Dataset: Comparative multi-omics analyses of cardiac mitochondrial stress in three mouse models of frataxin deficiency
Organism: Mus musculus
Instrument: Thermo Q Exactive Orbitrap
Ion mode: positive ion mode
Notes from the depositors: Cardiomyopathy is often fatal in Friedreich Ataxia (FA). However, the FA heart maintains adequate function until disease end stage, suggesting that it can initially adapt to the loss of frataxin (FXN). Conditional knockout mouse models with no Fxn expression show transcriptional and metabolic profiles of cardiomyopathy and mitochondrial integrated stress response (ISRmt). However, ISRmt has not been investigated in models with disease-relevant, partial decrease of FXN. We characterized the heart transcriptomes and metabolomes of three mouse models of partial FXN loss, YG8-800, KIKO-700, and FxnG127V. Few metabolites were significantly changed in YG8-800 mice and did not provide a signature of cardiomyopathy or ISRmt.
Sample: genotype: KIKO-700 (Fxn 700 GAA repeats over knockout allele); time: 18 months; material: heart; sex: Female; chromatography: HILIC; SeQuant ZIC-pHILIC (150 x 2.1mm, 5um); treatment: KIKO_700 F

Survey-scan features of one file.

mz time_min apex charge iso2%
175.125 16.25 7.2e4 - -
97.076 16.25 7.2e4 - -
165.066 16.25 4.8e4 - -
103.131 16.25 3.4e4 - -
314.114 16.25 3.3e4 - -
295.078 16.27 9.5e4 - -
386.207 16.27 6.6e4 - -
355.086 16.27 5.5e4 - -
181.097 16.27 3.8e4 - -
158.093 16.30 1.7e5 - -
140.002 16.30 9.9e4 - -
317.060 16.30 8.2e4 - -
179.090 16.30 4.4e4 - -
295.069 16.30 2.7e4 - -
175.112 16.34 9.4e4 - -
151.097 16.36 1.8e5 - -
153.102 16.36 4.6e4 - -
154.061 16.36 4.3e4 - -
129.113 16.36 2.7e4 - -
130.098 16.39 3.0e5 - -
127.098 16.39 2.4e5 - -
219.083 16.39 2.1e5 - -
176.116 16.39 2.1e5 - -
200.023 16.39 9.8e4 - -
127.087 16.39 8.6e4 - -
173.104 16.39 3.7e4 - -
170.081 16.39 3.0e4 - -
155.082 16.45 7.6e4 - -
163.075 16.45 2.8e4 - -
154.050 16.50 6.5e4 - -
166.055 16.52 3.2e4 - -
186.113 16.52 2.7e4 - -
293.989 16.57 4.2e4 - -
185.050 16.57 4.0e4 - -
189.135 16.59 8.4e4 - -
149.060 16.59 7.9e4 - -
176.071 16.59 3.2e4 - -
225.072 16.61 1.2e5 - -
163.087 16.61 3.3e4 - -
297.917 16.61 3.1e4 - -
180.066 16.63 4.4e4 - -
89.115 16.75 2.9e4 - -
182.032 16.77 7.4e4 - -
275.978 16.77 5.5e4 - -
264.011 16.77 5.4e4 - -
339.971 16.77 5.3e4 - -
183.062 16.77 5.2e4 - -
190.050 16.77 3.9e4 - -
281.943 16.77 3.0e4 - -
240.011 16.81 4.7e4 - -
199.039 16.86 4.5e4 - -
74.060 16.97 2.4e5 - -
110.071 17.00 2.8e4 - -
193.144 17.06 4.2e4 - -
198.001 17.06 3.8e4 - -
192.066 17.06 3.1e4 - -
168.123 17.09 7.9e4 - -
188.128 17.09 3.0e4 - -
140.071 17.11 5.2e4 - -
227.061 17.15 3.5e5 - -
134.071 17.15 5.3e4 - -
108.081 17.15 4.2e4 - -
454.870 17.15 3.8e4 - -
107.070 17.15 3.4e4 - -
239.128 17.15 3.3e4 - -
456.859 17.15 2.8e4 - -
184.046 17.18 3.5e4 - -
164.136 17.20 5.7e4 - -
298.944 17.22 9.0e4 - -
136.076 17.22 7.5e4 - -
174.113 17.22 3.2e4 - -
100.076 17.25 2.2e5 - -
88.076 17.25 1.5e5 - -
94.065 17.25 4.2e4 - -
146.060 17.25 3.5e4 - -
162.066 17.25 3.0e4 - -
114.111 17.25 2.7e4 - -
307.018 17.27 3.4e4 - -
211.097 17.29 4.9e4 - -
351.937 17.29 2.8e4 - -
148.075 17.31 2.7e4 - -
136.039 17.34 5.5e4 - -
162.034 17.36 6.8e4 - -
228.064 17.36 3.9e4 - -
156.066 17.38 3.5e4 - -
393.298 17.40 5.2e4 - -
142.050 17.40 3.6e4 - -
245.071 17.40 3.2e4 - -
215.223 17.43 1.0e5 - -
262.982 17.43 7.9e4 - -
206.028 17.43 7.0e4 - -
182.982 17.43 3.7e4 - -
204.923 17.43 3.3e4 - -
227.926 17.43 2.8e4 - -
164.930 17.45 3.2e5 - -
180.160 17.45 1.5e5 - -
222.005 17.45 1.4e5 - -
104.992 17.45 1.2e5 - -
203.061 17.45 1.1e5 - -
204.045 17.45 7.1e4 - -
329.006 17.45 5.5e4 - -
338.937 17.45 4.5e4 - -
374.903 17.45 4.5e4 - -
157.097 17.45 4.4e4 - -
296.926 17.45 3.6e4 - -
144.927 17.45 3.3e4 - -
247.004 17.47 8.3e4 - -
179.082 17.47 3.2e4 - -
124.039 17.50 2.8e5 - -
146.165 17.50 2.0e5 - -
144.066 17.50 1.0e5 - -
195.123 17.50 7.6e4 - -
168.946 17.50 6.9e4 - -
169.097 17.50 5.4e4 - -
203.223 17.50 4.8e4 - -
186.995 17.50 4.4e4 - -
107.967 17.50 4.2e4 - -
165.102 17.50 3.2e4 - -
146.019 17.50 3.0e4 - -
